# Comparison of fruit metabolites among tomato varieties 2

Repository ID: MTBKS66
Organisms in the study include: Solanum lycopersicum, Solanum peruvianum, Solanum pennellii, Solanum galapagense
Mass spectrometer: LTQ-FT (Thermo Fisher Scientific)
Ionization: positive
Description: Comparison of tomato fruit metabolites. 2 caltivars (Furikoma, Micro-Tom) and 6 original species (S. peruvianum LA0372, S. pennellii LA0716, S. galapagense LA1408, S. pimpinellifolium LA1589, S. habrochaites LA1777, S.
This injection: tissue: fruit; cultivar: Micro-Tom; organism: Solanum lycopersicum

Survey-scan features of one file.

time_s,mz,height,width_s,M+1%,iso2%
3155,810.371,5.9e3,9,-,-
3159,269.813,9.6e3,25,-,-
3159,810.385,8.3e3,9,-,-
3159,1124.612,5.4e3,18,-,-
3161,269.808,9.0e3,50,-,-
3161,1064.654,8.9e3,15,-,-
3161,1103.707,6.7e3,20,-,-
3163,415.199,1.4e4,29,-,-
3168,642.534,1.1e4,22,-,-
3168,454.363,1.1e4,26,-,-
3168,376.078,5.2e3,16,-,-
3170,1062.648,3.0e4,40,-,-
3170,1123.721,7.4e3,15,-,-
3170,647.490,7.1e3,14,-,-
3170,379.044,6.8e3,22,-,-
3175,1118.684,4.3e3,9,-,-
3177,381.036,2.4e4,33,-,-
3177,540.957,8.1e3,26,-,-
3177,611.277,6.4e3,48,-,-
3179,269.811,8.6e3,54,-,-
3182,502.354,1.8e4,48,-,-
3184,1123.643,3.2e4,84,-,-
3184,1063.651,1.8e4,44,-,-
3184,382.030,1.8e4,58,-,-
3184,540.604,9.5e3,95,-,-
3184,297.291,8.2e3,11,-,-
3184,143.060,8.1e3,22,-,-
3186,539.622,1.4e4,42,49,-
3186,394.307,7.7e3,27,-,-
3188,378.039,4.4e4,32,-,-
3188,570.828,1.0e4,117,-,-
3188,714.490,5.6e3,39,-,-
3188,381.041,4.3e3,15,-,-
3190,309.998,2.5e4,55,-,-
3190,539.610,1.1e4,13,-,-
3190,1123.753,5.9e3,40,-,-
3192,810.879,7.7e3,15,-,-
3194,609.240,1.1e4,15,-,-
3194,249.206,8.8e3,24,-,-
3195,810.452,4.1e3,24,-,-
3197,782.569,9.0e3,24,-,-
3197,359.753,8.4e3,11,-,-
3197,1142.663,7.3e3,28,-,-
3199,266.233,1.1e4,66,-,-
3199,380.042,6.0e3,45,-,-
3199,378.139,3.6e3,9,-,-
3201,469.348,1.1e4,19,-,-
3201,810.381,9.3e3,37,-,-
3201,237.187,8.7e3,24,-,-
3203,415.199,1.1e4,9,-,-
3203,1253.541,9.2e3,34,-,-
3203,496.422,8.2e3,17,-,-
3205,1118.687,5.7e3,28,-,-
3207,756.559,8.0e3,40,-,-
3207,378.020,6.7e3,56,-,-
3207,758.555,6.6e3,21,-,-
3209,376.023,7.0e3,53,-,-
3209,1140.621,5.4e3,37,-,-
3210,1125.647,9.1e3,64,-,-
3210,1132.744,7.6e3,32,-,-
3212,382.030,1.8e4,19,-,-
3214,794.583,2.7e4,30,51,30
3214,799.537,6.6e3,21,-,-
3216,615.501,9.2e3,17,-,-
3220,760.570,5.8e3,43,-,-
3220,1139.734,3.9e3,19,-,-
3222,269.815,8.3e3,15,-,-
3223,309.999,2.4e4,25,-,-
3223,1101.662,8.2e3,26,-,-
3225,469.343,3.3e3,13,-,-
3227,282.280,1.1e4,11,-,-
3227,539.624,1.1e4,34,-,-
3227,609.240,6.8e3,34,-,-
3227,611.278,5.9e3,13,-,-
3229,308.001,2.5e4,21,-,-
3231,379.030,5.0e3,13,-,-
3233,796.599,1.4e4,34,66,-
3233,818.918,9.6e3,57,-,-
3239,650.538,1.5e4,30,-,-
3239,796.578,4.8e3,11,-,-
3240,381.036,2.5e4,40,-,-
3240,1139.619,9.8e3,43,-,-
3240,1142.664,9.3e3,15,-,-
3240,143.061,7.1e3,32,-,-
3240,810.883,6.7e3,34,-,-
3242,1125.691,3.9e4,188,30,-
3242,1124.647,1.9e4,43,-,-
3244,810.938,1.1e4,34,-,-
3244,1495.747,1.1e4,11,-,-
3244,610.214,1.0e4,17,-,-
3244,553.931,7.3e3,27,-,-
3246,309.998,2.7e4,39,-,-
3246,311.995,1.2e4,30,-,-
3246,612.209,8.0e3,13,-,-
3248,470.358,1.1e4,66,-,-
3248,215.849,8.4e3,15,-,-
3248,249.206,8.1e3,23,-,-
3250,964.627,1.1e4,20,-,-
3252,1253.536,1.2e4,34,-,-
3252,1124.723,1.0e4,98,-,-
